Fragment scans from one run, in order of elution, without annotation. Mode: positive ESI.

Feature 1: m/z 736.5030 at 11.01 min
-----
736.503|100
239.088|98
733.491|90
221.083|82
240.092|61
734.496|46
675.480|36
257.101|35
733.992|29
193.085|29
733.552|28
499.362|26
676.484|26
589.491|26
415.227|25
689.441|24
305.209|22
710.494|22
364.949|21
186.118|21
175.130|20
320.132|20
-----

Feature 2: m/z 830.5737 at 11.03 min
-----
830.576|100
828.561|32
561.444|15
768.554|14
243.174|13
493.978|13
605.445|13
390.381|12
226.960|12
203.128|12
809.057|11
612.008|11
472.937|11
117.090|10
765.086|10
774.538|10
433.234|10
744.892|10
407.229|10
666.474|10
335.159|10
395.203|9
-----

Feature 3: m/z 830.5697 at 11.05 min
-----
830.571|100
828.553|58
771.558|22
175.132|17
61.995|16
770.552|16
131.038|15
200.121|15
341.178|15
314.780|15
334.159|15
355.143|14
717.470|14
361.219|13
502.861|13
828.677|13
625.365|13
573.344|13
479.350|12
99.079|12
826.872|12
828.216|12
-----

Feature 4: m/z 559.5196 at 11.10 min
-----
559.521|100
515.320|8
367.031|7
513.509|7
121.113|6
471.462|6
515.376|6
190.895|6
520.012|6
425.656|6
364.176|6
226.952|5
507.334|5
516.324|5
501.396|5
502.425|5
324.027|5
195.104|5
335.197|5
357.147|5
185.114|5
269.983|5
-----

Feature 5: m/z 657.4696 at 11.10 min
-----
589.484|100
590.490|38
90.974|24
139.038|18
478.307|17
299.304|16
411.398|16
518.436|15
476.956|14
655.433|14
508.409|14
251.121|13
512.780|13
535.374|13
590.597|13
591.513|13
587.538|12
515.344|12
310.298|12
249.178|12
184.887|11
365.121|11
-----

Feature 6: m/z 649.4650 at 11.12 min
-----
649.464|100
647.448|30
535.326|18
537.341|17
213.072|11
304.157|7
536.328|5
589.444|5
305.162|5
588.430|5
287.139|4
372.155|4
425.222|4
211.063|4
393.260|4
462.288|4
365.198|4
646.813|4
235.054|4
511.105|4
647.548|4
596.455|4
-----

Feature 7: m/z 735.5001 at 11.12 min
-----
735.502|100
239.092|51
733.486|24
731.527|19
193.085|15
221.081|15
240.092|13
257.098|12
616.519|10
123.045|10
463.320|9
589.479|9
307.133|9
235.131|9
278.124|9
237.073|9
647.421|9
158.128|8
729.435|8
156.945|8
184.082|8
341.239|8
-----

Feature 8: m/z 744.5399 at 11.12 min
-----
744.537|100
742.526|26
187.079|13
175.035|12
325.147|10
697.477|9
481.301|9
176.068|9
460.274|9
630.400|8
700.412|8
741.609|8
251.044|8
635.362|8
658.070|8
633.420|8
409.161|7
591.501|7
450.999|7
419.252|7
575.651|7
632.464|7
-----

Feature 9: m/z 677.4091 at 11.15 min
-----
677.406|100
675.492|28
231.163|21
328.019|19
480.433|19
174.043|18
268.983|17
139.073|17
176.060|17
211.093|17
517.429|16
589.502|16
635.496|16
375.286|16
390.322|15
442.874|15
675.446|15
146.999|15
575.497|15
107.964|14
266.812|14
305.987|14
-----

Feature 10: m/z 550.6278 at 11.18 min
-----
550.633|100
243.942|18
227.950|15
226.951|15
139.066|14
245.055|13
87.043|13
413.299|13
547.324|12
427.823|12
313.176|12
454.993|12
134.090|12
315.135|12
509.395|12
548.609|11
159.963|11
548.330|11
414.981|10
175.033|10
190.020|10
176.079|10
-----

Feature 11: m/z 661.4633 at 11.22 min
-----
661.462|100
477.320|35
549.346|26
163.146|17
307.236|15
525.057|14
241.278|14
395.258|14
245.073|14
646.871|14
208.940|13
280.159|13
591.482|13
134.027|13
549.389|13
353.042|13
270.001|12
603.454|12
645.295|12
659.368|12
315.066|12
304.188|12
-----

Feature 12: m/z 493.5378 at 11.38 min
-----
381.376|100
493.540|86
269.219|20
383.380|19
382.382|17
242.931|10
380.421|10
329.983|10
270.219|10
357.890|9
269.262|9
162.129|9
174.099|8
343.330|8
371.356|8
157.160|7
111.034|7
134.059|7
223.198|7
235.065|7
239.027|7
248.958|7
-----

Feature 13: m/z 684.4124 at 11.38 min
-----
355.179|100
359.139|46
429.218|29
175.087|28
287.099|24
430.223|22
360.141|20
342.119|19
361.137|17
124.159|17
286.073|16
107.994|16
167.115|16
356.178|16
285.100|16
159.088|16
240.170|16
631.637|16
72.054|15
72.994|15
410.091|15
147.111|15
-----

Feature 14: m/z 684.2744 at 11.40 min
-----
429.131|100
355.103|76
430.133|66
431.134|51
684.274|51
618.572|37
359.069|31
357.097|28
617.575|27
281.081|26
295.134|25
616.557|24
296.136|24
221.106|23
356.108|22
361.058|22
239.121|21
285.034|21
681.652|21
226.972|21
299.097|19
445.163|18
-----

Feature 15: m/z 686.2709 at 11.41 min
-----
429.132|100
355.107|59
430.130|53
431.129|44
684.273|41
226.065|31
359.062|28
226.974|27
239.119|25
361.066|24
617.567|22
221.105|22
686.275|19
225.065|18
360.063|17
356.103|17
432.130|16
684.334|16
357.099|16
207.049|15
344.041|14
619.572|14
-----

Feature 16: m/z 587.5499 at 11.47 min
-----
587.551|100
579.579|11
227.956|11
243.288|11
162.049|10
386.988|10
427.178|10
118.084|9
567.477|9
175.034|9
106.962|9
173.134|9
361.918|9
511.326|9
238.901|9
460.386|9
565.403|9
286.094|8
385.105|8
136.119|8
189.064|8
243.021|8
-----

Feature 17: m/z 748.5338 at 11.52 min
-----
748.535|100
688.515|53
689.513|38
702.400|38
666.533|32
703.406|29
745.537|21
226.946|16
667.530|15
743.467|14
358.224|13
244.871|13
669.404|13
442.277|12
352.155|12
743.511|12
744.536|12
745.480|12
496.200|12
690.513|12
338.970|11
726.973|11
-----

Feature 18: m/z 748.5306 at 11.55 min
-----
748.527|100
688.508|57
702.404|38
703.407|37
182.082|25
228.085|22
704.404|22
744.538|21
666.533|18
746.545|17
273.185|16
181.088|16
442.288|15
216.932|15
177.008|15
631.311|14
745.532|14
144.113|14
426.013|13
644.123|13
243.940|13
251.090|13
-----

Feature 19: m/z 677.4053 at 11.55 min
-----
677.401|100
226.950|23
320.979|19
652.947|17
94.040|17
206.919|17
289.194|17
264.122|15
374.300|15
176.069|15
632.376|15
482.394|15
235.163|14
280.112|14
336.805|14
496.302|14
495.280|14
617.500|14
263.103|14
310.201|14
422.880|14
406.959|13
-----

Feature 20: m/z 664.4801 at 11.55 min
-----
661.462|100
664.478|68
662.466|42
226.949|38
510.558|38
216.917|30
607.391|25
453.944|21
344.027|20
467.229|20
608.384|20
495.210|19
281.177|19
662.404|19
117.093|19
362.928|18
510.464|18
629.370|18
167.105|18
661.933|17
203.122|17
337.933|17
-----

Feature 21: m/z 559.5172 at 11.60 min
-----
559.518|100
184.889|19
113.005|15
364.903|13
259.928|12
225.110|12
337.171|12
158.966|11
220.003|11
179.043|11
427.428|11
476.372|11
287.143|11
323.253|11
535.993|11
554.018|11
307.213|11
90.977|10
226.951|9
280.263|9
355.003|9
122.910|9
-----

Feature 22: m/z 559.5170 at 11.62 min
-----
559.519|100
90.978|34
158.956|24
135.003|22
557.505|22
218.922|22
193.021|19
557.433|18
252.780|17
184.889|17
290.075|16
366.055|16
162.051|16
176.066|16
516.326|16
226.948|14
368.223|14
152.043|14
241.981|14
278.213|14
277.024|14
107.964|13
-----

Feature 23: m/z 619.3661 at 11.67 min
-----
619.362|100
617.470|15
573.367|14
616.575|14
169.160|14
577.255|13
529.226|12
176.065|12
102.096|11
473.435|11
172.110|11
216.918|11
461.371|11
301.104|11
601.427|11
474.972|10
199.094|10
542.803|10
241.069|10
467.923|10
117.093|9
573.435|9
-----

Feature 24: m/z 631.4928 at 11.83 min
-----
474.311|100
586.436|87
530.374|82
587.448|48
475.317|43
531.374|41
418.248|22
629.420|19
185.153|17
400.042|16
355.155|14
282.162|14
148.119|13
513.145|13
629.091|13
216.932|13
628.099|13
439.145|12
529.626|12
628.408|12
563.989|12
153.851|12
-----

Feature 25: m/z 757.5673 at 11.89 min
-----
757.568|100
755.449|20
261.170|19
226.953|14
162.051|13
645.522|13
496.327|13
355.059|13
494.327|13
618.442|12
755.619|12
378.810|12
299.066|12
315.921|12
698.636|12
87.042|11
755.531|11
312.201|11
313.189|11
509.321|11
708.227|11
661.362|11
-----

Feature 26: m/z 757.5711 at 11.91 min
-----
757.568|100
355.072|16
438.875|14
733.510|14
314.217|14
371.089|13
645.445|13
354.898|11
198.119|10
752.437|10
201.103|10
525.833|10
101.096|10
353.801|10
753.577|10
452.261|9
148.035|9
432.229|9
132.964|9
184.068|9
295.862|9
593.782|9
-----

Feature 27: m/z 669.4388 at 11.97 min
-----
669.438|100
226.953|33
158.961|21
586.446|18
174.936|15
474.313|15
329.131|14
640.393|14
264.917|13
269.006|13
341.188|13
212.126|13
245.211|13
587.417|13
158.991|13
216.926|12
280.992|12
221.090|12
232.902|12
255.054|12
313.197|12
536.997|12
-----

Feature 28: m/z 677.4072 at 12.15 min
-----
677.403|100
242.283|26
643.422|23
675.463|22
224.990|22
231.193|20
261.163|20
616.498|20
402.053|20
204.917|19
260.168|19
486.670|19
155.156|18
540.331|18
314.283|18
132.076|18
174.042|18
623.370|17
324.275|16
311.295|16
265.249|16
611.894|16
-----

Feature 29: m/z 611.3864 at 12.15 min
-----
609.412|100
611.390|23
226.957|18
91.091|16
406.198|16
210.111|15
444.993|15
200.951|15
79.951|15
609.327|14
199.130|13
572.990|13
304.986|13
133.092|13
217.081|13
309.177|12
425.046|12
354.983|12
394.401|12
176.062|12
343.058|12
608.579|12
-----

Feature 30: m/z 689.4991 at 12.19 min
-----
689.495|100
577.372|26
226.949|19
216.920|18
200.950|16
336.829|15
666.933|15
203.183|15
354.117|14
285.019|14
242.000|14
376.829|13
685.439|12
295.013|12
313.046|12
687.481|12
176.069|11
150.057|11
551.503|11
683.572|11
591.388|11
117.086|11
-----

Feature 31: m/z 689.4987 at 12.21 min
-----
689.494|100
577.371|21
687.522|18
465.244|17
158.962|16
206.111|16
498.284|14
152.998|13
216.953|13
226.947|13
62.009|13
350.016|13
196.069|12
629.417|12
133.102|12
687.445|12
302.834|12
117.090|12
417.970|12
447.236|11
175.033|11
686.333|11
-----

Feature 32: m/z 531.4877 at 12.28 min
-----
531.492|100
158.963|26
226.960|19
90.976|19
349.253|10
135.004|10
175.033|10
437.376|10
509.361|10
123.943|9
125.096|9
310.831|9
185.887|9
471.239|9
248.977|9
284.812|9
192.037|9
468.984|9
113.128|9
145.958|9
233.076|9
327.044|8
-----

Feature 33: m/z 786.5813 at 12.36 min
-----
786.584|100
678.442|13
216.921|12
226.955|12
784.566|12
206.888|12
362.922|10
379.220|9
241.072|9
278.136|9
643.438|9
294.250|8
407.927|8
426.265|8
242.930|8
87.044|8
652.882|8
419.222|7
423.257|7
460.103|7
475.959|7
482.880|7
-----

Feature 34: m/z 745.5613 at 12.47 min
-----
745.564|100
123.116|22
633.436|15
312.016|14
176.074|14
134.016|13
177.035|13
339.051|13
579.938|12
301.991|12
344.313|12
115.075|12
186.121|12
203.123|12
128.142|11
273.186|11
407.844|11
701.431|11
226.954|11
315.043|11
742.530|11
439.009|10
-----

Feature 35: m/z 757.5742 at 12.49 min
-----
757.573|100
299.062|71
359.030|34
281.051|24
415.041|23
416.031|20
504.110|18
226.953|16
149.043|16
216.925|14
420.872|14
361.032|14
647.460|14
503.104|13
514.812|13
429.090|12
430.093|12
355.070|12
515.388|12
300.066|12
87.043|12
431.087|12
-----

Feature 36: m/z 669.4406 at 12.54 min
-----
669.444|100
226.952|14
176.069|10
551.525|8
273.963|7
351.948|7
584.709|7
667.565|7
499.502|7
177.065|7
311.294|7
255.049|7
158.965|7
312.298|7
337.951|7
318.991|7
542.435|7
543.357|7
134.021|6
511.714|6
124.042|6
401.192|6
-----

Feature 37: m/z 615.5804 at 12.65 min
-----
356.069|100
355.070|47
358.067|46
615.579|36
359.064|30
226.950|29
417.044|29
312.039|26
357.073|25
243.937|22
216.920|21
287.005|20
612.186|19
302.058|18
109.096|17
222.087|16
238.093|16
299.059|16
394.872|16
82.943|16
232.125|16
241.093|15
-----

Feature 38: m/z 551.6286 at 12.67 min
-----
551.627|100
548.856|41
90.975|39
206.042|39
534.008|38
130.156|38
315.980|37
510.961|36
148.034|35
384.201|35
303.130|35
464.306|34
548.302|34
295.300|34
212.063|33
127.122|33
202.043|33
80.947|32
216.919|32
299.228|31
346.227|28
181.948|28
-----

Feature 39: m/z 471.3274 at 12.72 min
-----
471.329|100
90.977|14
227.139|12
175.033|11
468.460|11
176.072|10
300.183|10
243.113|10
184.888|10
450.959|10
222.101|10
284.243|10
204.053|10
469.708|9
307.167|9
469.398|9
98.915|9
337.028|9
141.862|8
200.955|8
275.104|8
371.176|8
-----

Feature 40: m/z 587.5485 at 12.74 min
-----
587.548|100
459.324|20
184.889|17
555.367|17
476.312|16
176.062|15
282.277|14
385.257|13
584.932|13
158.966|13
216.917|13
565.367|12
260.946|11
264.995|11
435.771|11
549.402|11
385.078|11
584.399|11
240.150|11
584.899|11
585.101|11
350.173|10
-----

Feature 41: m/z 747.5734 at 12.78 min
-----
747.574|100
745.554|65
633.417|20
743.878|19
652.817|18
405.846|17
611.398|17
743.781|16
492.332|15
165.054|15
226.947|15
87.042|15
383.919|15
408.024|15
298.014|14
334.883|14
359.218|14
632.403|14
745.718|14
475.145|13
284.911|13
615.580|13
-----

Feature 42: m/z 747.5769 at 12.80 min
-----
747.575|100
745.554|33
537.397|19
635.454|19
745.689|17
140.064|16
745.030|15
87.028|15
477.366|14
571.105|14
745.886|14
521.307|13
535.929|13
215.165|12
536.403|12
200.950|12
195.003|11
242.284|11
243.942|11
376.952|11
541.701|11
458.319|10
-----

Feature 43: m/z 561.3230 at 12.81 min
-----
561.320|100
559.382|70
559.514|31
515.319|22
501.332|16
427.395|15
424.453|14
559.444|14
558.443|13
559.219|13
200.069|11
218.911|11
542.160|11
310.315|11
513.231|11
158.965|11
489.262|11
467.734|10
89.003|10
339.222|10
457.387|10
252.874|9
-----

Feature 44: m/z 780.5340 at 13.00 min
-----
607.391|100
663.454|75
664.457|42
608.396|34
552.338|33
551.331|33
118.088|31
495.262|24
777.590|24
496.274|17
118.123|17
269.999|14
384.193|14
645.096|14
116.073|13
230.146|13
275.910|13
410.772|13
425.142|13
609.460|13
778.575|13
551.388|12
-----

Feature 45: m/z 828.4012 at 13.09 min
-----
166.069|100
148.060|18
164.063|15
350.172|13
162.082|12
216.885|12
685.414|12
124.067|11
117.068|11
165.082|10
115.055|10
151.119|10
297.980|10
124.045|9
162.974|9
169.077|9
284.852|9
664.338|9
340.902|9
663.340|9
703.302|9
167.071|8
-----

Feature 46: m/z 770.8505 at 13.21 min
-----
226.950|100
362.926|100
430.915|44
158.962|36
90.977|26
294.938|22
294.858|16
227.031|13
200.947|12
215.944|12
446.798|12
109.104|11
605.875|11
316.996|11
115.997|11
226.876|11
362.011|10
167.978|10
162.048|10
218.913|10
566.992|10
242.924|10
-----

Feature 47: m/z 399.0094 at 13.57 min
-----
260.958|100
250.972|28
278.969|21
232.962|20
276.950|18
218.934|17
282.934|17
281.158|15
286.915|15
229.994|15
315.967|14
214.922|14
235.945|14
263.995|14
308.946|14
324.899|14
287.928|13
191.108|13
266.913|13
284.947|13
290.948|13
296.996|13
-----

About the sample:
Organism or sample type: Pseudomonas aeruginosa
Acquired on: maXis
Preparation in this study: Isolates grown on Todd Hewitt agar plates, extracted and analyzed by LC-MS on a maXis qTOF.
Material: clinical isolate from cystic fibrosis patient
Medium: Todd Hewitt agar
Project: CF Strains Todd Hewitt Agar
